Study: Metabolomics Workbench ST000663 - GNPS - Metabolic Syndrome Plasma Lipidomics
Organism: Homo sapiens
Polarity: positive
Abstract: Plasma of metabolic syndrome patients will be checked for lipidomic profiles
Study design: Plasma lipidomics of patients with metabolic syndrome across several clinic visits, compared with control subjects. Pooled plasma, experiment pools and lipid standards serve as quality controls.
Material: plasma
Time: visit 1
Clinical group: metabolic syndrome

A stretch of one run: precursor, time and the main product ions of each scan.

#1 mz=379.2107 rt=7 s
(98.977, 3); (112.926, 2); (113.132, 2); (149.023, 7); (154.934, 8); (172.942, 18)
(196.941, 10); (214.955, 100); (231.010, 3); (232.965, 33); (256.877, 3); (256.965, 41)
(256.997, 8); (258.945, 14); (258.970, 14); (274.963, 3); (274.978, 6); (275.012, 14)
(275.074, 3); (276.951, 3); (276.972, 9)

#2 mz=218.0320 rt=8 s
(54.984, 5); (56.963, 5); (71.949, 3); (98.969, 100); (116.978, 5); (129.049, 4)
(139.993, 12); (157.964, 3); (158.004, 23); (158.985, 17); (159.023, 10); (176.989, 2)
(177.000, 5); (200.008, 5); (200.042, 3); (201.100, 3)

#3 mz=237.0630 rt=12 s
(71.951, 3); (98.976, 100); (116.969, 14); (116.988, 5); (134.991, 5); (158.996, 55)
(159.032, 22); (177.007, 17); (177.042, 3); (195.036, 11); (219.018, 5); (219.059, 9)
(219.093, 3)

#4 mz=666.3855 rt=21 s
(188.073, 14); (315.099, 39); (315.132, 53); (316.099, 34); (316.138, 62); (333.109, 63)
(334.116, 43); (340.047, 17); (347.958, 18); (444.151, 30); (512.199, 41); (529.207, 42)
(530.209, 91); (548.216, 16); (588.220, 44); (606.220, 17); (630.071, 17); (630.229, 71)
(648.236, 100); (649.231, 14); (649.253, 18); (666.394, 80)

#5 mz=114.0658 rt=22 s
(79.048, 48); (79.057, 48); (86.068, 100)

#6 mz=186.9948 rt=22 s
(80.950, 4); (104.993, 100); (112.895, 88); (186.997, 23)

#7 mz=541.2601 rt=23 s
(112.896, 3); (114.893, 8); (136.940, 4); (138.941, 1); (212.972, 1); (218.944, 3)
(276.901, 2); (278.899, 11); (278.954, 1); (292.875, 2); (294.872, 10); (294.927, 2)
(300.945, 3); (360.918, 1); (360.958, 1); (376.880, 2); (376.935, 4); (376.979, 2)
(440.911, 1); (442.903, 6); (458.880, 5); (541.260, 100)

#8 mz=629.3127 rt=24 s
(112.897, 2); (136.941, 7); (202.969, 4); (218.942, 5); (234.914, 2); (269.001, 1)
(276.906, 1); (284.973, 13); (292.874, 4); (300.947, 14); (334.888, 2); (366.976, 2)
(382.945, 3); (432.835, 1); (448.806, 2); (448.977, 7); (464.953, 14); (530.816, 5)
(530.985, 7); (546.955, 10); (627.318, 1); (629.311, 100)

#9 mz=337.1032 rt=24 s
(96.925, 8); (98.918, 2); (112.896, 16); (114.893, 20); (114.908, 3); (136.939, 26)
(138.938, 81); (140.937, 30); (178.870, 13); (194.909, 3); (236.916, 67); (238.912, 49)
(254.856, 22); (254.980, 7); (254.997, 5); (292.892, 5); (337.103, 100)

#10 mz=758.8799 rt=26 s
(136.939, 13); (218.945, 19); (234.917, 17); (300.946, 43); (308.855, 9); (316.924, 55)
(332.896, 20); (398.928, 22); (414.904, 9); (480.926, 67); (496.892, 16); (496.908, 17)
(562.927, 34); (578.816, 13); (578.899, 85); (594.879, 14); (660.638, 11); (660.739, 12)
(660.827, 13); (660.870, 13); (660.910, 30); (758.883, 100)

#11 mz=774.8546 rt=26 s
(136.940, 28); (176.873, 12); (218.949, 19); (234.917, 30); (300.949, 16); (316.920, 100)
(332.897, 29); (340.885, 10); (398.919, 20); (414.894, 26); (480.914, 18); (480.938, 10)
(480.959, 10); (496.812, 10); (496.901, 61); (512.872, 18); (578.901, 51); (594.871, 48)
(594.893, 30); (676.793, 15); (676.887, 38); (774.853, 80)

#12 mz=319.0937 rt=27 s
(94.930, 15); (122.921, 1); (136.940, 24); (138.939, 38); (154.943, 1); (160.900, 6)
(176.875, 5); (176.931, 5); (178.871, 2); (192.904, 2); (218.942, 12); (220.940, 15)
(232.899, 2); (234.922, 1); (236.913, 12); (237.092, 1); (258.995, 2); (274.909, 20)
(319.094, 100)

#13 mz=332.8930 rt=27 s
(136.940, 100); (176.874, 9); (234.917, 67); (332.894, 20)

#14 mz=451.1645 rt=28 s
(112.896, 7); (136.976, 5); (144.925, 8); (160.904, 24); (176.871, 24); (176.885, 3)
(218.946, 28); (271.030, 50); (285.048, 36); (308.935, 16); (321.029, 4); (331.125, 34)
(369.036, 18); (377.086, 34); (388.921, 23); (389.008, 5); (390.989, 100); (395.102, 30)
(433.143, 24)

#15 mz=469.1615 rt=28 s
(144.931, 3); (146.920, 3); (160.901, 16); (176.871, 9); (324.912, 6); (371.097, 15)
(378.091, 6); (406.956, 38); (408.956, 7); (451.171, 9); (469.161, 100)

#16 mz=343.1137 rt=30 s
(85.035, 4); (88.119, 3); (136.942, 11); (162.900, 8); (176.879, 10); (178.879, 14)
(180.055, 6); (213.054, 5); (220.911, 4); (236.861, 5); (236.925, 4); (238.928, 5)
(245.035, 10); (245.091, 4); (245.114, 5); (261.081, 4); (261.109, 4); (269.079, 7)
(282.967, 3); (283.050, 100); (283.082, 4); (343.117, 58)

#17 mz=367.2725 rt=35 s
(131.086, 3); (158.127, 5); (177.163, 7); (280.111, 17); (280.171, 8); (284.208, 24)
(310.208, 9); (324.222, 5); (350.200, 2); (367.270, 100)

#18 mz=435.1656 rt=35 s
(84.057, 4); (107.085, 4); (108.086, 6); (117.010, 7); (119.086, 41); (120.088, 31)
(121.090, 13); (135.081, 21); (136.082, 23); (137.086, 12); (147.019, 16); (159.020, 3)
(165.027, 10); (165.038, 3); (183.043, 22); (228.999, 26); (282.142, 10); (283.142, 9)
(379.119, 3); (417.213, 100); (418.218, 82); (435.166, 52)

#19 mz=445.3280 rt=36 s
(95.052, 18); (99.048, 9); (133.096, 21); (253.193, 11); (253.203, 22); (271.211, 100)

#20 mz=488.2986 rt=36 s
(74.100, 54); (119.086, 3); (428.009, 17); (488.293, 100)

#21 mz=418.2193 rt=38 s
(93.072, 2); (107.089, 4); (107.097, 2); (117.069, 4); (119.052, 7); (119.086, 74)
(120.090, 72); (121.094, 17); (133.069, 3); (134.068, 2); (135.080, 10); (136.086, 3)
(297.127, 5); (418.218, 100)

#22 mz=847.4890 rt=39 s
(119.086, 17); (120.089, 5); (135.081, 5); (281.139, 10); (282.142, 5); (295.117, 2)
(415.211, 100); (416.216, 95); (432.238, 44); (433.242, 42)

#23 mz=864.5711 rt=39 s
(119.082, 3); (119.089, 11); (120.090, 6); (133.068, 12); (281.132, 6); (298.142, 9)
(415.204, 44); (415.221, 100); (416.200, 26); (416.225, 73); (417.220, 32); (431.208, 11)
(432.206, 32); (433.239, 31); (450.244, 35); (453.163, 30)

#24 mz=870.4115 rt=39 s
(453.168, 22); (454.171, 41); (455.169, 100); (456.170, 82)

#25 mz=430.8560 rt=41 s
(77.041, 3); (105.073, 11); (119.086, 57); (127.038, 4); (133.062, 21); (135.082, 39)
(216.125, 3); (249.185, 3); (263.137, 6); (279.122, 61); (281.141, 7); (297.140, 14)
(377.302, 15); (395.182, 35); (395.326, 14); (413.192, 66); (413.329, 10); (415.212, 100)
(415.239, 2)

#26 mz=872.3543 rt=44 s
(119.086, 3); (415.210, 23); (432.243, 7); (441.201, 12); (453.170, 49); (454.171, 23)
(454.193, 2); (455.168, 64); (456.171, 100); (457.173, 86); (457.901, 5); (458.177, 50)
(458.244, 8); (458.280, 3)

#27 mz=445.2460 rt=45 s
(59.062, 26); (119.087, 1); (147.081, 2); (157.103, 3); (159.115, 1); (271.203, 13)
(296.991, 4); (427.204, 6); (427.302, 17); (428.136, 14); (445.246, 100)

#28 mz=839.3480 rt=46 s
(425.147, 18); (453.167, 100); (839.350, 15)

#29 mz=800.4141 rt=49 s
(119.086, 10); (135.081, 2); (281.142, 6); (313.120, 9); (369.185, 41); (385.974, 4)
(386.209, 10); (386.224, 4); (397.204, 5); (415.211, 100); (432.238, 26); (454.179, 3)

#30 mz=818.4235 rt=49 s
(119.088, 7); (135.081, 4); (281.140, 3); (331.130, 15); (387.194, 100); (404.220, 25)
(415.212, 52); (417.223, 2); (432.239, 17); (454.179, 2); (801.405, 5); (818.421, 24)

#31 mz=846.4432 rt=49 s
(119.086, 10); (135.081, 3); (281.139, 7); (415.212, 100); (432.238, 26); (846.441, 9)

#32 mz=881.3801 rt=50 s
(415.214, 6); (453.167, 23); (467.183, 100)

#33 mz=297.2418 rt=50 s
(57.072, 25); (98.977, 5); (116.054, 5); (133.060, 16); (149.020, 45); (150.028, 45)
(181.119, 19); (183.136, 6); (191.177, 6); (195.912, 13); (243.214, 22); (261.219, 30)
(279.233, 35); (279.253, 8); (281.050, 39); (297.239, 100)

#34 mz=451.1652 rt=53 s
(57.077, 3); (119.083, 3); (135.018, 2); (165.028, 3); (175.016, 8); (227.049, 1)
(231.076, 2); (275.066, 3); (287.025, 2); (321.024, 2); (330.097, 2); (331.127, 26)
(339.035, 2); (369.182, 3); (377.071, 2); (377.093, 6); (387.168, 1); (387.197, 4)
(395.098, 26); (433.155, 11); (434.181, 3); (451.161, 100)

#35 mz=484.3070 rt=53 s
(88.113, 72); (100.114, 2); (119.088, 2); (133.065, 2); (135.084, 2); (201.168, 2)
(385.343, 2); (387.339, 6); (389.341, 9); (395.318, 2); (403.358, 18); (413.343, 18)
(416.208, 2); (431.083, 2); (431.353, 27); (449.356, 22); (449.396, 2); (467.180, 2)
(467.371, 15); (484.302, 100)

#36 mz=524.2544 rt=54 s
(175.015, 2); (331.131, 17); (377.093, 6); (387.195, 10); (395.103, 20); (433.155, 11)
(451.164, 100); (507.226, 6); (524.252, 8)

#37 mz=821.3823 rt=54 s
(406.227, 3); (407.130, 4); (407.182, 57); (407.241, 2); (423.156, 3); (437.193, 100)
(453.167, 41); (821.383, 20)

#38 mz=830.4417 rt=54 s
(119.086, 21); (135.081, 2); (175.060, 4); (235.149, 7); (279.122, 4); (281.141, 5)
(397.201, 10); (398.206, 9); (399.218, 49); (414.237, 9); (415.212, 100); (416.243, 40)
(432.238, 32); (437.196, 6); (453.203, 3); (830.432, 23)

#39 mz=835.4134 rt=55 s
(420.226, 3); (421.205, 100); (423.160, 6); (437.193, 32); (451.153, 4); (453.181, 3)
(835.413, 35)

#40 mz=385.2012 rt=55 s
(101.058, 2); (103.053, 3); (105.069, 2); (119.089, 2); (133.064, 100); (251.126, 46)
(367.157, 2)

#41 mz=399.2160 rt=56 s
(91.053, 3); (115.057, 4); (119.086, 100); (120.089, 7); (133.065, 3); (147.077, 15)
(157.106, 12); (175.059, 12); (199.082, 11); (220.123, 13); (235.149, 40); (237.160, 11)
(256.966, 27); (296.972, 5); (299.186, 13); (338.969, 33); (338.983, 11); (339.226, 6)
(343.135, 6); (355.119, 6); (381.324, 4); (399.218, 36)

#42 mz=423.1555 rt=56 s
(154.934, 1); (285.995, 1); (293.034, 2); (346.030, 5); (349.088, 5); (350.100, 12)
(406.160, 4); (406.178, 14); (423.160, 100)

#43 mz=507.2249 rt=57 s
(123.087, 4); (175.016, 8); (331.126, 15); (377.093, 8); (395.125, 19); (433.153, 8)
(445.073, 2); (451.165, 100); (507.223, 8)

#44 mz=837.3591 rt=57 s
(415.212, 4); (422.200, 5); (422.225, 4); (423.156, 72); (423.212, 4); (432.246, 2)
(437.198, 6); (438.193, 6); (453.167, 100); (495.216, 21); (837.367, 10)

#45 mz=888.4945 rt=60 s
(119.084, 23); (161.131, 9); (261.109, 32); (263.128, 35); (319.159, 7); (323.182, 6)
(397.202, 15); (415.210, 63); (432.235, 22); (439.249, 100); (457.261, 44); (473.270, 14)
(474.127, 9); (474.284, 97); (490.288, 7); (492.307, 9); (495.212, 9); (496.221, 7)
(503.308, 6); (546.198, 6); (826.330, 6); (888.488, 59)

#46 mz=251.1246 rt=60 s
(65.041, 3); (91.055, 7); (105.071, 27); (121.042, 6); (133.065, 100); (135.081, 12)
(149.025, 52); (163.076, 11); (177.054, 18); (181.086, 27)

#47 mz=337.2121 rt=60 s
(119.081, 1); (119.091, 2); (133.063, 13); (157.104, 7); (159.116, 17); (187.111, 22)
(214.964, 5); (256.978, 16); (277.155, 7); (337.213, 100)

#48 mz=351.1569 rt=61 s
(131.084, 6); (133.035, 12); (165.070, 14); (193.065, 65); (215.084, 6); (221.096, 10)
(231.079, 27); (233.058, 19); (249.050, 6); (259.075, 38); (277.084, 100); (295.096, 12)

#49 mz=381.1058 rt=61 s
(130.936, 5); (172.938, 9); (172.943, 3); (200.972, 12); (214.959, 7); (214.993, 8)
(216.942, 5); (216.963, 5); (260.956, 17); (278.936, 6); (338.963, 4); (339.029, 6)
(381.111, 100)

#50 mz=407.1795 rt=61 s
(170.923, 4); (214.952, 3); (286.970, 6); (295.027, 5); (303.026, 8); (304.981, 5)
(347.032, 13); (351.099, 8); (407.182, 100)

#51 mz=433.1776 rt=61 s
(107.089, 4); (119.086, 59); (120.089, 21); (133.066, 8); (134.067, 2); (135.082, 23)
(136.083, 11); (281.135, 16); (282.147, 8); (398.206, 3); (415.213, 42); (416.218, 100)
(433.176, 26)

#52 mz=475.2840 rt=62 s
(111.046, 12); (119.087, 71); (120.089, 36); (134.108, 9); (135.083, 27); (136.081, 16)
(161.131, 56); (162.139, 33); (200.111, 9); (256.964, 10); (261.108, 57); (262.116, 44)
(263.131, 25); (264.130, 17); (306.180, 14); (306.195, 22); (323.202, 11); (324.191, 14)
(440.252, 100); (440.277, 10); (458.252, 100); (458.271, 55)

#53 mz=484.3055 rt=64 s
(81.069, 3); (88.075, 4); (88.113, 100); (119.088, 6); (133.088, 4); (263.127, 22)
(291.227, 6); (319.228, 4); (319.257, 2); (379.948, 4); (389.341, 10); (397.186, 3)
(397.209, 11); (403.348, 10); (403.366, 23); (413.340, 27); (424.059, 3); (431.349, 60)
(449.352, 14); (449.376, 10); (467.372, 39); (484.307, 88)

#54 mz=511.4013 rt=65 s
(97.077, 8); (135.122, 7); (163.108, 8); (189.161, 12); (343.259, 8); (395.174, 13)
(430.362, 31); (439.358, 18); (440.341, 9); (440.363, 30); (451.147, 37); (451.169, 9)
(451.190, 23); (452.169, 32); (458.363, 37); (467.114, 14); (476.378, 100); (493.393, 62)
(494.214, 29); (494.241, 14); (494.351, 14); (494.386, 81)

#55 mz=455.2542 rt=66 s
(59.063, 56); (455.261, 100)

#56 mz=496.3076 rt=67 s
(86.098, 4); (100.115, 98); (119.096, 21); (149.020, 19); (167.023, 15); (184.072, 100)
(185.070, 11); (185.078, 16); (186.078, 75); (263.126, 57); (361.083, 22); (397.190, 23)
(397.207, 92); (423.087, 61); (436.148, 16); (436.249, 16); (478.333, 60); (479.192, 17)

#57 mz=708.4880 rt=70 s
(57.073, 1); (133.089, 2); (149.103, 1); (177.112, 3); (233.192, 1); (259.206, 2)
(277.216, 4); (277.222, 1); (309.198, 1); (311.243, 1); (321.249, 2); (344.918, 2)
(397.200, 1); (413.205, 2); (430.186, 2); (436.158, 2); (568.315, 1); (586.120, 1)
(648.291, 2); (691.428, 3); (691.467, 13); (708.492, 100)

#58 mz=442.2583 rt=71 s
(107.101, 6); (119.084, 17); (129.050, 4); (129.071, 3); (133.067, 6); (135.079, 13)
(149.092, 9); (207.102, 7); (217.128, 6); (263.127, 59); (291.124, 13); (397.201, 100)
(442.260, 19)

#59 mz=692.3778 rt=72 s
(119.086, 3); (149.023, 40); (205.086, 27); (207.102, 4); (263.127, 24); (279.158, 99)
(296.185, 7); (397.199, 100); (414.232, 5); (692.384, 7)

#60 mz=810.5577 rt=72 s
(263.128, 9); (291.231, 3); (397.201, 87); (414.227, 4); (793.527, 13); (810.555, 100)
